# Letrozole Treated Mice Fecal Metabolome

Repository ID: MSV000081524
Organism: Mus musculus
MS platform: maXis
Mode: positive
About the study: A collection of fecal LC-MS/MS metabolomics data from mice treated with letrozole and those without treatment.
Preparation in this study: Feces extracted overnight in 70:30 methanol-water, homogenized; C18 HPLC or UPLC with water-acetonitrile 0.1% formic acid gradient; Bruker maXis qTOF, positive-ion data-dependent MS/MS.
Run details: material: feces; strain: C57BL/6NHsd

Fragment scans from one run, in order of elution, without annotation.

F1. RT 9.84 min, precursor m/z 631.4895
m/z (Th) = 93.0645 158.9610 159.0977 175.1342 282.0514 321.2353 322.2407 322.7037 333.1330 333.2375 334.2397 335.2341 337.0983 342.2138 389.2473 395.2366 433.2596 439.2899 441.2612 447.2878 468.3060 482.3091 563.3854 579.3763 614.7629 629.4189 629.7562 631.4929
norm. int. = 0.02 0.03 0.05 0.03 0.02 0.37 0.04 0.02 0.03 1.00 0.15 0.07 0.05 0.02 0.03 0.03 0.02 0.04 0.02 0.04 0.03 0.03 0.02 0.03 0.02 0.19 0.13 0.20

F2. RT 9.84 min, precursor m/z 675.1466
m/z (Th) = 108.0792 117.0873 133.0791 147.0975 157.1180 172.1056 175.1270 177.1105 191.1242 197.1102 233.1697 251.1853 291.2148 309.2382 311.1981 337.1030 338.1034 341.2084 349.2575 365.1336 419.2589 423.2849 449.2697 491.3130 563.3747 579.3819 637.4076 673.4847
norm. int. = 0.02 0.19 0.04 0.03 0.08 0.02 0.10 0.03 0.03 0.02 0.11 0.02 0.02 0.02 0.03 0.80 0.09 0.02 0.03 1.00 0.02 0.02 0.02 0.03 0.03 0.03 0.03 0.03

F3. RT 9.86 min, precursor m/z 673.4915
m/z (Th) = 99.0784 115.0724 117.0874 157.1201 163.0783 175.1296 177.1079 191.1233 195.1464 215.1528 233.1716 264.1841 283.1707 291.2109 337.1024 338.1047 341.2188 365.1337 365.2502 391.2334 419.2693 424.7696 444.3113 505.3305 507.3071 545.3723 565.3563 579.3730
norm. int. = 0.19 0.17 0.52 0.16 0.09 0.84 0.15 0.11 0.11 0.08 0.70 0.10 0.11 0.15 1.00 0.17 0.08 0.25 0.08 0.13 0.10 0.09 0.09 0.09 0.08 0.09 0.10 0.09

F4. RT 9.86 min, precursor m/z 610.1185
m/z (Th) = 117.0882 133.0797 157.1179 165.1223 175.1311 186.1228 191.1226 195.1387 233.1698 244.1628 261.2155 279.2296 280.2360 291.2116 293.2457 311.2527 337.1067 349.2520 371.2413 389.2544 405.2401 447.2948 463.2849 491.3207 505.3295 521.3256 563.3770 579.3608
norm. int. = 0.50 0.25 0.44 0.28 0.72 0.17 0.17 0.15 0.53 0.16 0.71 1.00 0.24 0.59 0.22 0.33 0.18 0.16 0.15 0.26 0.26 0.23 0.20 0.16 0.24 0.15 0.25 0.19

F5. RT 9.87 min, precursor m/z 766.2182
m/z (Th) = 99.0740 115.0716 117.0881 133.0842 157.1190 158.1205 159.1391 175.1298 191.1230 195.1483 215.1594 231.1561 233.1746 234.1789 291.2129 292.2119 327.1986 349.2568 371.2254 386.2712 399.2710 407.2964 495.3556 535.3526 574.4124 621.4239 681.4338 711.4426
norm. int. = 0.27 0.31 0.91 0.17 0.46 0.14 0.16 1.00 0.12 0.11 0.15 0.12 0.55 0.11 0.24 0.13 0.11 0.19 0.18 0.11 0.12 0.17 0.10 0.10 0.12 0.11 0.10 0.10

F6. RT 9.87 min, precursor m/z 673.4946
m/z (Th) = 101.0901 115.0714 117.0864 151.0875 157.1182 159.1353 173.1176 175.1319 176.1332 233.1742 235.1525 273.2093 331.2346 333.1802 337.1020 338.1024 349.2556 355.2699 391.2269 447.2870 463.2837 477.3047 505.3345 549.3623 563.3804 593.3919 620.4172 621.4063
norm. int. = 0.17 0.35 0.98 0.13 0.54 0.19 0.13 1.00 0.16 0.84 0.18 0.14 0.15 0.14 0.91 0.15 0.13 0.16 0.13 0.16 0.22 0.15 0.19 0.15 0.16 0.13 0.13 0.13

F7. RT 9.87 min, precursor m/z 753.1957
m/z (Th) = 115.0687 117.0872 133.0814 157.1193 159.1368 166.1204 173.1096 175.1313 177.1059 191.1275 205.1447 233.1726 255.1900 273.1828 291.2109 337.1072 349.2545 393.2093 470.3297 474.3275 538.3254 639.3946 703.4897 720.5152 725.4714 734.4986 739.4764 751.5446
norm. int. = 0.30 1.00 0.27 0.45 0.12 0.17 0.17 0.96 0.23 0.27 0.15 0.87 0.12 0.25 0.36 0.19 0.19 0.23 0.13 0.15 0.13 0.15 0.13 0.12 0.13 0.12 0.12 0.22

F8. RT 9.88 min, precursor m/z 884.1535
m/z (Th) = 87.0406 99.0747 115.0745 117.0872 157.1185 159.1329 175.1295 192.1592 205.1460 206.1380 215.1602 224.1719 230.1463 233.1701 253.1615 259.1731 291.2200 299.7251 302.2052 349.2605 407.2961 487.3073 491.3298 535.3580 547.3354 604.9356 878.6391 884.1480
norm. int. = 0.27 0.23 0.33 1.00 0.77 0.41 0.70 0.25 0.25 0.25 0.53 0.34 0.29 0.55 0.26 0.39 0.40 0.24 0.43 0.38 0.45 0.27 0.32 0.32 0.25 0.26 0.42 0.68

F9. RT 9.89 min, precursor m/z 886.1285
m/z (Th) = 99.0779 115.0691 117.0866 157.1189 159.1353 175.1332 186.1176 206.1437 215.1507 215.1588 230.1470 233.1723 244.1593 273.1817 291.2125 299.7297 328.7458 349.2570 360.2486 407.2993 465.3430 477.3032 488.8622 825.5561 875.6373 883.6398 884.1564 886.1260
norm. int. = 0.27 0.21 0.54 0.57 0.21 0.41 0.43 0.21 0.19 0.22 0.26 1.00 0.16 0.28 0.21 0.21 0.18 0.36 0.16 0.19 0.25 0.21 0.15 0.18 0.22 0.19 0.26 0.95

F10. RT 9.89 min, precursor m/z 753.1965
m/z (Th) = 99.0754 115.0716 117.0856 118.0879 133.0817 157.1184 175.1297 177.1088 191.1236 215.1615 233.1732 273.1989 283.1756 291.2137 341.2103 349.2582 360.2135 365.1250 389.2653 407.2951 463.2779 507.3053 521.3337 563.3752 623.3969 679.4749 720.5073 739.4810
norm. int. = 0.12 0.50 0.56 0.11 0.13 0.64 1.00 0.36 0.11 0.12 0.64 0.11 0.11 0.18 0.20 0.17 0.18 0.13 0.14 0.18 0.11 0.11 0.18 0.15 0.11 0.11 0.13 0.12

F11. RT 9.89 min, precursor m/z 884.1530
m/z (Th) = 99.0762 100.0797 115.0719 117.0862 157.1216 166.1281 175.1295 186.1196 197.1109 230.1501 233.1730 271.2062 273.1934 291.2130 299.7270 349.2587 361.2177 389.2523 437.3127 460.3416 505.3425 651.4222 679.4628 704.5051 709.4612 767.5123 825.5374 884.1484
norm. int. = 0.19 0.13 0.24 0.58 0.48 0.13 1.00 0.17 0.13 0.14 0.59 0.12 0.16 0.25 0.12 0.14 0.14 0.20 0.14 0.20 0.16 0.15 0.15 0.13 0.14 0.12 0.15 0.60

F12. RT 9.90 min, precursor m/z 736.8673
m/z (Th) = 97.0594 99.0763 108.0810 115.0729 117.0864 157.1187 159.1356 175.1295 186.1297 215.1644 221.1369 233.1713 237.1650 247.8284 289.2023 291.2177 337.0967 389.2495 407.2907 421.2383 433.2754 452.2885 463.2905 491.3226 607.3976 638.6095 667.4220 734.5321
norm. int. = 0.14 0.40 0.14 0.28 1.00 0.50 0.18 0.73 0.14 0.17 0.13 0.82 0.14 0.13 0.18 0.40 0.32 0.25 0.21 0.15 0.14 0.15 0.13 0.16 0.19 0.13 0.15 0.16

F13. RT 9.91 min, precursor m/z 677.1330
m/z (Th) = 99.0755 115.0704 117.0885 133.0857 137.1014 157.1207 175.1289 179.1125 186.1201 215.1429 233.1741 234.1800 253.1633 291.2116 313.1973 337.1028 338.1079 349.2553 365.1341 366.1383 367.1400 389.2500 447.2867 505.3338 563.3768 609.3797 621.4218 653.4085
norm. int. = 0.02 0.03 0.07 0.03 0.02 0.05 0.08 0.01 0.03 0.02 0.11 0.01 0.02 0.02 0.02 0.60 0.07 0.02 1.00 0.19 0.01 0.02 0.02 0.04 0.03 0.02 0.02 0.02

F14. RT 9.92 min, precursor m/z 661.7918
m/z (Th) = 87.0389 89.0540 99.0751 115.0715 117.0874 133.0836 157.1198 166.1239 175.1322 176.1353 177.1097 205.1383 233.1711 274.2023 291.2176 297.1883 337.0988 365.1359 377.2141 389.2484 405.2435 407.3039 435.2591 447.2882 475.3028 493.3022 505.3344 563.3857
norm. int. = 0.15 0.17 0.15 0.28 1.00 0.18 0.37 0.12 0.66 0.12 0.15 0.14 0.60 0.16 0.29 0.17 0.17 0.25 0.14 0.17 0.12 0.24 0.17 0.31 0.22 0.11 0.24 0.14

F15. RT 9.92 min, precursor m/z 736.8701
m/z (Th) = 87.0388 99.0764 115.0704 117.0870 118.0893 133.0802 157.1201 158.1232 159.1346 175.1294 176.1305 177.1101 186.1178 197.1138 215.1598 219.1535 233.1728 234.1745 277.1924 291.2147 309.2292 337.0958 349.2598 389.2513 549.3622 551.3508 623.3849 665.4488
norm. int. = 0.16 0.34 0.48 0.85 0.13 0.32 0.55 0.22 0.30 1.00 0.20 0.15 0.17 0.16 0.36 0.13 0.87 0.24 0.14 0.33 0.18 0.18 0.18 0.16 0.19 0.15 0.17 0.14

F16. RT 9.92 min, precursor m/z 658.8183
m/z (Th) = 99.0760 101.0903 115.0700 116.0784 117.0874 151.0830 157.1191 159.1295 175.1293 177.1103 215.1569 233.1712 234.1739 291.2180 319.1781 349.2508 391.2323 407.2973 425.3102 433.2828 455.3227 463.2875 505.3403 521.3345 551.3287 608.4017 638.4213 651.4276
norm. int. = 0.30 0.16 0.43 0.13 1.00 0.13 0.61 0.17 0.90 0.25 0.23 0.60 0.29 0.45 0.13 0.16 0.17 0.18 0.13 0.14 0.14 0.22 0.20 0.13 0.13 0.12 0.13 0.24

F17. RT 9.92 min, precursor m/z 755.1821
m/z (Th) = 87.0389 89.0576 99.0768 115.0724 117.0871 133.0815 157.1209 175.1290 176.1321 177.1113 193.1329 195.1181 215.1544 219.1564 233.1735 234.1755 235.1499 264.1844 291.2193 327.2004 349.2627 365.1391 371.2307 463.2975 483.3018 537.3220 752.8536 753.1908
norm. int. = 0.19 0.17 0.41 0.45 0.76 0.18 0.51 1.00 0.29 0.16 0.14 0.14 0.25 0.12 0.68 0.21 0.13 0.13 0.30 0.12 0.16 0.14 0.23 0.12 0.18 0.23 0.14 0.18

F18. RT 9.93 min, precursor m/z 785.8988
m/z (Th) = 99.0759 108.0825 115.0711 117.0872 157.1216 175.1300 186.1241 215.1629 233.1736 291.2135 291.8603 315.8723 337.1063 367.2640 389.2396 405.2467 445.2337 447.2929 463.2858 505.3337 563.3720 607.4079 621.4193 679.4593 737.5116 753.4904 783.5359 784.2104
norm. int. = 0.14 0.21 0.39 1.00 0.38 0.87 0.16 0.19 0.88 0.33 0.16 0.19 0.23 0.16 0.14 0.14 0.21 0.25 0.22 0.15 0.18 0.14 0.23 0.17 0.38 0.18 0.20 0.17

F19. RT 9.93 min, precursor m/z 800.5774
m/z (Th) = 99.0748 115.0699 117.0863 157.1180 159.1313 175.1304 233.1725 273.1819 291.2176 315.8701 332.2095 352.6880 389.2440 425.3114 447.2895 448.2928 485.3495 505.3260 507.3155 518.8351 543.3364 554.8790 621.4296 666.4290 737.4968 795.5305 796.5636 798.5517
norm. int. = 0.22 0.36 0.36 0.26 0.26 0.99 1.00 0.10 0.23 0.15 0.11 0.10 0.11 0.12 0.15 0.15 0.28 0.12 0.12 0.15 0.11 0.10 0.21 0.13 0.18 0.13 0.11 0.17

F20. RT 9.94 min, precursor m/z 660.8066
m/z (Th) = 99.0756 107.0665 115.0686 117.0871 137.1027 157.1189 159.1373 175.1295 176.1262 215.1460 233.1730 239.1476 273.1812 291.2107 297.1907 313.1969 319.1723 389.2490 447.2879 449.2750 491.3168 505.3353 548.3495 563.3781 609.3851 610.3837 621.4236 635.4069
norm. int. = 0.11 0.10 0.21 0.58 0.10 0.20 0.16 1.00 0.10 0.10 0.50 0.10 0.09 0.14 0.10 0.13 0.10 0.11 0.15 0.11 0.11 0.14 0.10 0.12 0.14 0.10 0.13 0.13

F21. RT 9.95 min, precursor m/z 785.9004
m/z (Th) = 99.0757 115.0700 117.0871 157.1191 159.1345 175.1304 176.1331 192.1590 215.1561 233.1746 291.2163 337.1083 349.2602 360.2471 367.2735 389.2588 407.3004 445.2317 458.3322 463.2862 563.3779 621.4215 651.4092 679.4644 753.4809 767.4998 781.5413 785.8942
norm. int. = 0.32 0.39 0.79 0.47 0.29 1.00 0.19 0.13 0.22 0.78 0.42 0.25 0.19 0.20 0.18 0.14 0.20 0.22 0.13 0.13 0.30 0.17 0.15 0.15 0.13 0.17 0.15 0.21

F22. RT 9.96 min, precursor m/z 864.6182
m/z (Th) = 87.0399 99.0766 101.0950 115.0725 117.0870 157.1191 175.1296 179.1121 186.1208 208.1335 233.1710 235.1574 237.1550 244.1653 273.1860 291.2147 292.2204 302.2055 309.2228 375.2331 447.3019 505.3436 607.4020 621.4187 679.4709 723.4897 862.1539 864.6208
norm. int. = 0.26 0.17 0.16 0.31 0.70 0.49 1.00 0.19 0.18 0.17 0.75 0.28 0.22 0.30 0.25 0.25 0.14 0.21 0.15 0.18 0.18 0.18 0.19 0.15 0.15 0.14 0.16 0.78

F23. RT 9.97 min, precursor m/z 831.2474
m/z (Th) = 99.0768 101.0566 101.0913 115.0728 117.0862 118.0887 133.0777 157.1192 159.1353 175.1300 215.1551 216.1649 224.1650 233.1726 234.1694 273.2011 291.2137 291.7270 337.0969 349.2561 392.2656 423.8100 465.3404 479.8316 490.3153 505.3284 577.3743 595.4019
norm. int. = 0.22 0.16 0.18 0.25 0.41 0.13 0.23 0.54 0.16 1.00 0.16 0.14 0.13 0.82 0.15 0.17 0.37 0.14 0.17 0.32 0.11 0.13 0.13 0.15 0.24 0.17 0.14 0.12

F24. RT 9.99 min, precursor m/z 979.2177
m/z (Th) = 99.0759 117.0869 157.1205 159.1357 175.1285 176.1295 209.1259 215.1486 233.1728 273.2006 288.1969 297.1916 319.1707 349.2595 413.2629 422.3023 447.2893 465.3344 488.3189 547.3992 582.9380 725.4606 778.5656 836.5844 899.5908 933.6359 970.6962 979.2118
norm. int. = 0.20 0.44 0.55 0.39 0.26 0.14 0.21 0.13 0.37 0.16 0.12 0.24 0.12 0.14 0.15 0.12 0.14 0.17 0.14 0.14 0.12 0.19 0.13 0.15 0.12 0.13 0.13 1.00

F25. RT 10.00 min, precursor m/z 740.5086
m/z (Th) = 115.0715 117.0850 133.0834 157.1190 175.1309 176.1336 177.1150 180.0990 191.1277 233.1729 234.1811 249.1740 266.1769 267.1739 291.2132 319.1759 337.1021 349.2574 389.2529 411.2451 447.2862 465.2722 507.3100 521.3111 669.4101 737.5113 738.5137 740.5089
norm. int. = 0.30 0.53 0.16 0.66 1.00 0.23 0.20 0.13 0.20 0.83 0.13 0.14 0.13 0.13 0.25 0.12 0.23 0.29 0.15 0.14 0.15 0.12 0.13 0.13 0.19 0.13 0.23 0.19

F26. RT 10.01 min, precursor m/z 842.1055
m/z (Th) = 99.0751 115.0728 117.0874 157.1194 159.1366 175.1301 186.1217 204.1480 206.1389 215.1479 233.1722 270.7094 273.1836 291.2173 302.2055 331.2193 349.2541 389.2526 407.2999 447.3011 505.3366 506.3409 563.3767 621.4184 679.4604 737.4982 839.6222 842.0996
norm. int. = 0.27 0.18 0.95 0.44 0.21 0.98 0.58 0.18 0.22 0.23 1.00 0.18 0.47 0.47 0.41 0.19 0.23 0.24 0.32 0.30 0.43 0.20 0.43 0.41 0.18 0.20 0.28 0.88

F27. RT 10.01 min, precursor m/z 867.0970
m/z (Th) = 99.0773 115.0727 117.0861 157.1185 175.1306 186.1216 215.1414 219.1550 233.1721 237.1642 244.1621 302.2056 302.7070 331.2237 433.2704 447.2880 491.3209 505.3352 563.3810 607.4087 665.4378 723.4951 839.5765 863.6377 864.1179 864.6236 865.1219 867.0988
norm. int. = 0.16 0.18 0.47 0.28 0.30 0.32 0.30 0.12 0.29 0.11 0.20 0.11 0.12 0.24 0.11 0.12 0.22 0.31 0.20 0.11 0.11 0.14 0.11 0.10 0.54 0.70 0.40 1.00

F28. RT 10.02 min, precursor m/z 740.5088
m/z (Th) = 99.0789 115.0723 117.0881 118.0907 133.0818 157.1197 172.1067 175.1300 176.1416 177.1137 215.1443 233.1751 244.1674 283.1762 291.2143 327.2084 337.1012 371.2339 376.2354 447.2911 505.3262 553.3217 563.3696 621.4138 665.4354 679.4642 737.4982 738.5058
norm. int. = 0.12 0.31 0.60 0.16 0.24 0.80 0.12 1.00 0.12 0.28 0.18 0.62 0.14 0.13 0.14 0.13 0.14 0.17 0.12 0.20 0.24 0.12 0.14 0.16 0.12 0.12 0.18 0.19

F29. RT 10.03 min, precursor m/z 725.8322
m/z (Th) = 99.0771 115.0714 117.0871 133.0811 157.1187 175.1304 177.1132 186.1199 215.1408 215.1644 233.1733 291.2187 313.1960 337.0994 389.2509 405.2481 421.2294 447.2912 467.8097 491.3064 496.3327 505.3374 525.8439 563.3802 621.4180 679.4573 680.4753 725.8336
norm. int. = 0.13 0.35 0.45 0.24 0.57 1.00 0.13 0.27 0.13 0.16 0.50 0.28 0.15 0.15 0.15 0.14 0.14 0.43 0.14 0.13 0.15 0.33 0.16 0.44 0.25 0.27 0.14 0.34

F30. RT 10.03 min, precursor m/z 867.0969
m/z (Th) = 99.0743 117.0866 157.1184 159.1358 175.1282 186.1197 215.1364 215.1621 233.1709 235.1574 244.1646 266.1754 291.2124 433.2765 491.3199 505.3397 549.3658 563.3776 607.4073 621.4172 665.4423 723.4857 795.5388 856.1119 864.1271 864.6190 865.1212 867.1015
norm. int. = 0.14 0.29 0.41 0.12 0.25 0.10 0.13 0.13 0.36 0.15 0.09 0.10 0.14 0.13 0.13 0.13 0.17 0.12 0.10 0.10 0.16 0.12 0.10 0.09 0.38 0.69 0.30 1.00

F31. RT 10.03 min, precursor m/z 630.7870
m/z (Th) = 115.0720 117.0872 133.0853 137.1014 157.0968 157.1184 159.1390 161.1185 175.1294 215.1418 226.9516 233.1752 263.1819 291.2141 337.1032 337.2091 349.2640 389.2574 405.2441 417.2462 425.3017 433.2786 447.2964 521.3275 535.3434 549.3507 563.3783 621.4130
norm. int. = 0.17 1.00 0.18 0.22 0.25 0.63 0.16 0.18 0.61 0.22 0.16 0.56 0.22 0.25 0.19 0.16 0.15 0.17 0.17 0.16 0.15 0.18 0.22 0.15 0.15 0.14 0.20 0.21

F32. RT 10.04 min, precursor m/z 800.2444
m/z (Th) = 99.0780 101.0917 115.0708 117.0884 118.0894 133.0825 157.1190 158.1228 175.1285 177.1109 186.1220 206.1369 233.1734 273.1908 291.2138 349.2561 351.2408 407.2987 408.2549 448.3097 505.3372 523.3752 619.4097 620.4426 739.4998 792.5736 795.5361 798.5299
norm. int. = 0.29 0.21 0.31 1.00 0.14 0.21 0.48 0.15 0.71 0.15 0.30 0.15 0.43 0.15 0.39 0.22 0.14 0.16 0.15 0.18 0.14 0.17 0.14 0.21 0.22 0.16 0.15 0.17

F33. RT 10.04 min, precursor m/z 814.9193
m/z (Th) = 99.0762 115.0724 117.0869 118.0900 133.0814 157.1187 159.1368 175.1295 215.1627 226.9519 233.1712 234.1711 291.2150 302.2054 349.2559 389.2525 500.3742 503.3125 523.8436 534.3622 621.4160 623.3975 623.4443 653.3940 679.4688 737.4872 749.5407 813.0929
norm. int. = 0.15 0.58 0.69 0.15 0.14 0.69 0.40 1.00 0.29 0.15 0.99 0.24 0.22 0.13 0.44 0.17 0.13 0.15 0.15 0.12 0.13 0.15 0.16 0.12 0.18 0.16 0.12 0.15

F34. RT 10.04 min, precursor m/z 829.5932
m/z (Th) = 87.0406 115.0715 117.0864 117.1065 157.1188 175.1306 184.0731 215.1574 216.1685 233.1751 251.1815 273.2058 291.2198 309.2278 337.1098 344.2293 389.2408 407.3067 447.2864 450.3068 465.3426 487.3202 536.8320 540.3519 679.4503 693.5715 709.4528 811.5321
norm. int. = 0.18 0.30 0.56 0.11 0.71 1.00 0.10 0.30 0.12 0.81 0.11 0.11 0.23 0.13 0.16 0.11 0.14 0.19 0.13 0.12 0.15 0.11 0.11 0.14 0.11 0.13 0.14 0.10

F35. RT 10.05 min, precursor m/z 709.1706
m/z (Th) = 99.0779 115.0731 117.0869 133.0814 157.1184 159.1347 175.1294 195.1143 197.1111 209.1372 233.1726 234.1767 283.1722 291.2172 311.2042 337.1079 349.2556 365.1343 366.1386 367.1410 377.2105 395.2638 490.8563 505.3370 535.3468 621.4042 623.4087 667.4230
norm. int. = 0.03 0.06 0.16 0.04 0.09 0.04 0.15 0.03 0.04 0.03 0.17 0.03 0.03 0.04 0.03 0.03 0.04 1.00 0.27 0.08 0.03 0.03 0.03 0.03 0.03 0.02 0.03 0.02

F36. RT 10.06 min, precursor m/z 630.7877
m/z (Th) = 108.0755 115.0714 117.0859 133.0813 157.1181 158.1188 175.1311 186.1229 233.1723 291.2142 306.2243 313.2009 342.2193 371.2408 380.7655 389.2443 405.2390 431.2605 447.2943 503.3258 505.3303 521.3202 549.3585 563.3785 563.4156 579.3738 593.3951 621.4213
norm. int. = 0.15 0.15 1.00 0.25 0.55 0.13 0.76 0.20 0.92 0.22 0.13 0.14 0.14 0.18 0.13 0.35 0.15 0.14 0.27 0.14 0.34 0.22 0.14 0.13 0.13 0.15 0.13 0.30

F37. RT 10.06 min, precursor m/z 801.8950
m/z (Th) = 87.0410 99.0755 115.0689 117.0874 133.0801 157.1171 160.1348 175.1294 177.1108 197.1159 215.1434 215.1609 233.1708 255.1588 291.2117 331.2189 337.2195 341.2174 349.2555 407.3022 409.2703 429.2541 447.2925 449.2827 505.3355 669.4062 795.5543 801.8845
norm. int. = 0.24 0.41 0.38 1.00 0.29 0.51 0.15 0.97 0.27 0.15 0.16 0.27 0.61 0.14 0.21 0.14 0.14 0.14 0.20 0.15 0.19 0.15 0.29 0.15 0.17 0.15 0.21 0.21

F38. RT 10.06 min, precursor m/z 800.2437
m/z (Th) = 87.0357 99.0769 115.0718 117.0867 133.0821 147.0976 157.1199 158.1209 166.1271 173.0908 175.1316 177.1101 191.1202 195.1081 215.1607 221.1399 233.1723 291.2179 309.2242 325.8727 415.2568 447.2891 621.4144 679.4537 697.4471 737.4948 739.4819 774.5422
norm. int. = 0.14 0.15 0.36 1.00 0.22 0.13 0.62 0.14 0.12 0.14 0.83 0.18 0.13 0.14 0.15 0.10 0.49 0.12 0.16 0.10 0.11 0.15 0.12 0.16 0.10 0.13 0.10 0.10

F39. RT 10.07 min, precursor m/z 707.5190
m/z (Th) = 99.0772 117.0885 133.0824 157.1195 175.1290 197.1104 215.1630 224.1699 233.1714 239.1407 251.1838 291.2147 313.1946 327.1997 337.1010 339.2429 349.2579 351.2335 355.2328 365.1339 366.1368 388.2381 391.2264 407.2985 435.2547 438.8163 472.3439 560.3954
norm. int. = 0.04 0.13 0.05 0.09 0.16 0.04 0.04 0.03 0.15 0.02 0.02 0.07 0.02 0.03 0.03 0.02 0.05 0.03 0.03 1.00 0.24 0.02 0.02 0.03 0.03 0.02 0.02 0.02

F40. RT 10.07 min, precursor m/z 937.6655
m/z (Th) = 87.0382 115.0689 117.0862 157.1176 159.1359 175.1310 176.1321 186.1193 208.1377 215.1419 233.1735 244.1599 273.2093 281.1834 291.2181 299.7284 302.2040 337.1089 347.2385 365.2522 405.2570 407.3049 679.4487 934.6851 935.1896 935.3599 935.7072 937.6713
norm. int. = 0.12 0.16 0.15 0.48 0.17 0.35 0.16 0.14 0.14 0.26 0.20 0.12 0.11 0.14 0.11 0.16 0.13 0.20 0.13 0.18 0.12 0.16 0.12 0.27 0.40 0.13 0.13 1.00

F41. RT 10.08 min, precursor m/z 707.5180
m/z (Th) = 99.0776 115.0709 117.0872 133.0831 135.0948 157.1207 175.1302 177.1103 186.1189 233.1759 234.1782 291.2198 292.2222 349.2579 365.1337 366.1371 367.1435 391.2271 476.3074 491.3130 505.3297 507.3117 549.3593 563.3855 621.4073 639.4056 651.4280 679.4619
norm. int. = 0.05 0.10 0.20 0.03 0.03 0.11 0.26 0.03 0.03 0.19 0.03 0.04 0.03 0.03 1.00 0.27 0.05 0.04 0.03 0.03 0.04 0.03 0.03 0.03 0.03 0.03 0.04 0.03

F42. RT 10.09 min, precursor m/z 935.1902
m/z (Th) = 87.0406 115.0707 117.0866 147.0968 157.1188 159.1332 175.1290 197.1104 215.1613 233.1715 243.1546 244.1637 273.1875 291.2202 308.2374 349.2567 407.2890 466.3517 469.3388 473.8629 505.3482 521.3326 679.4541 687.5583 696.4780 731.5408 811.5350 935.1889
norm. int. = 0.13 0.31 0.73 0.16 0.36 0.39 0.66 0.18 0.23 0.48 0.12 0.23 0.14 0.25 0.18 0.14 0.12 0.15 0.12 0.12 0.14 0.14 0.20 0.12 0.12 0.12 0.13 1.00

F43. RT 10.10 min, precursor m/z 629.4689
m/z (Th) = 99.0771 108.0816 115.0720 117.0869 157.1188 175.1281 186.1227 226.9501 233.1721 249.1727 291.2148 331.2161 347.1980 349.2542 380.2410 389.2488 405.2425 433.2812 447.2981 463.2847 477.3126 505.3364 506.3379 521.3319 563.3744 579.3630 607.4034 621.4193
norm. int. = 0.22 0.23 0.30 0.82 0.47 1.00 0.21 0.20 0.93 0.18 0.44 0.23 0.16 0.23 0.16 0.41 0.17 0.14 0.42 0.16 0.14 0.51 0.15 0.33 0.32 0.14 0.27 0.27

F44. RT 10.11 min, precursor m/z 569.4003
m/z (Th) = 87.0376 90.9705 115.0726 117.0882 157.1178 164.9181 175.1284 186.1233 233.1731 291.2148 305.8711 313.1991 331.2103 351.2247 365.1307 380.2437 389.2524 429.2817 438.2940 438.7910 447.2946 448.2974 467.3066 496.3187 505.3327 506.3356 545.3726 563.3754
norm. int. = 0.14 0.16 0.18 0.60 0.24 0.15 0.43 0.20 0.41 0.16 0.14 0.23 0.20 0.21 0.18 0.68 0.62 0.24 0.15 0.22 1.00 0.21 0.21 0.15 0.80 0.27 0.15 0.57

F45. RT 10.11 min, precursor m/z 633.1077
m/z (Th) = 115.0742 117.0874 133.0852 157.1199 175.1298 186.1204 191.1268 215.1593 226.9487 233.1750 235.1567 291.2149 337.1019 347.2068 375.2371 389.2535 446.2803 446.7852 447.2876 475.3017 477.2961 505.3379 506.3382 521.3337 522.3281 579.3718 621.4197 631.4109
norm. int. = 0.32 1.00 0.22 0.49 0.83 0.26 0.24 0.20 0.21 0.81 0.21 0.47 0.23 0.29 0.20 0.38 0.21 0.18 0.41 0.18 0.21 0.58 0.32 0.27 0.25 0.35 0.52 0.18

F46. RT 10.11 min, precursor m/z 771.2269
m/z (Th) = 99.0757 101.0913 115.0708 117.0873 157.1196 158.1249 159.1344 175.1300 179.1152 195.1196 215.1440 233.1742 261.7049 264.1794 273.1761 288.1909 291.2143 292.2195 302.2045 337.1002 341.2161 419.2641 465.3432 504.3217 505.3324 593.3564 593.3948 679.4489
norm. int. = 0.21 0.29 0.33 0.40 0.66 0.14 0.19 1.00 0.14 0.18 0.13 0.43 0.14 0.13 0.13 0.12 0.39 0.12 0.14 0.15 0.19 0.13 0.14 0.13 0.22 0.15 0.19 0.15

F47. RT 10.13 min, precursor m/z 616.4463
m/z (Th) = 97.0600 103.0731 115.0715 117.0872 133.0838 157.1208 175.1321 176.1374 223.1554 233.1722 273.1828 291.2164 331.2079 337.1017 380.2442 389.2496 409.2630 419.2581 447.2885 448.2987 477.3042 503.3222 505.3343 535.3395 563.3773 593.3851 613.4777 614.4800
norm. int. = 0.20 0.17 0.68 0.88 0.18 0.58 1.00 0.20 0.17 0.94 0.23 0.31 0.29 0.23 0.24 0.53 0.32 0.38 0.79 0.28 0.24 0.26 0.67 0.33 0.40 0.24 0.26 0.21

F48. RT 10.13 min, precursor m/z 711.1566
m/z (Th) = 99.0796 115.0710 117.0872 133.0858 151.0817 157.1184 159.1337 175.1306 177.1091 215.1595 233.1706 291.2133 327.2031 337.1024 349.2580 365.1339 366.1375 389.2455 395.2621 447.2887 463.2874 465.2716 563.3707 609.3771 621.4096 622.4230 697.4324 709.4797
norm. int. = 0.16 0.21 0.74 0.19 0.12 0.48 0.15 0.80 0.19 0.12 0.70 0.25 0.12 0.13 0.17 1.00 0.44 0.14 0.12 0.20 0.19 0.13 0.12 0.12 0.22 0.12 0.11 0.17

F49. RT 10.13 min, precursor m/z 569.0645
m/z (Th) = 87.0387 115.0695 157.1196 158.1294 175.1315 226.9509 233.1724 234.1762 291.2136 313.2010 331.2041 337.1034 351.2249 371.2376 380.2500 389.2491 390.2514 409.2686 429.2774 438.7839 447.2927 448.2957 496.3359 503.3189 505.3344 506.3371 563.3738 564.3797
norm. int. = 0.25 0.22 0.58 0.21 0.61 0.30 0.40 0.18 0.28 0.39 0.18 0.44 0.22 0.17 0.20 0.50 0.24 0.23 0.16 0.27 1.00 0.46 0.17 0.19 0.69 0.20 0.59 0.28

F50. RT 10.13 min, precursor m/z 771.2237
m/z (Th) = 115.0714 117.0868 133.0810 157.1209 173.1155 175.1304 177.1159 195.1446 233.1731 273.1801 273.2078 291.2176 313.1963 339.2356 349.2566 389.2563 393.2095 407.2944 447.2933 453.3010 506.3284 545.3614 593.3999 621.4092 737.4970 738.5094 767.5071 771.2345
norm. int. = 0.26 0.48 0.12 0.29 0.13 0.82 0.12 0.14 1.00 0.12 0.11 0.16 0.11 0.12 0.14 0.11 0.11 0.16 0.14 0.13 0.12 0.11 0.11 0.11 0.17 0.12 0.14 0.13

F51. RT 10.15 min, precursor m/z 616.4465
m/z (Th) = 115.0731 117.0879 157.1193 158.1238 175.1308 176.1313 230.1495 233.1736 244.1654 263.1881 291.2160 331.2082 344.2190 371.2338 389.2486 424.2721 447.2907 448.2991 453.3059 477.2977 489.3211 505.3292 523.3752 535.3462 540.3452 563.3671 603.4133 614.4777
norm. int. = 0.29 1.00 0.45 0.18 0.96 0.14 0.18 0.77 0.22 0.18 0.19 0.17 0.12 0.13 0.59 0.13 0.41 0.14 0.14 0.36 0.12 0.31 0.13 0.25 0.13 0.39 0.17 0.13
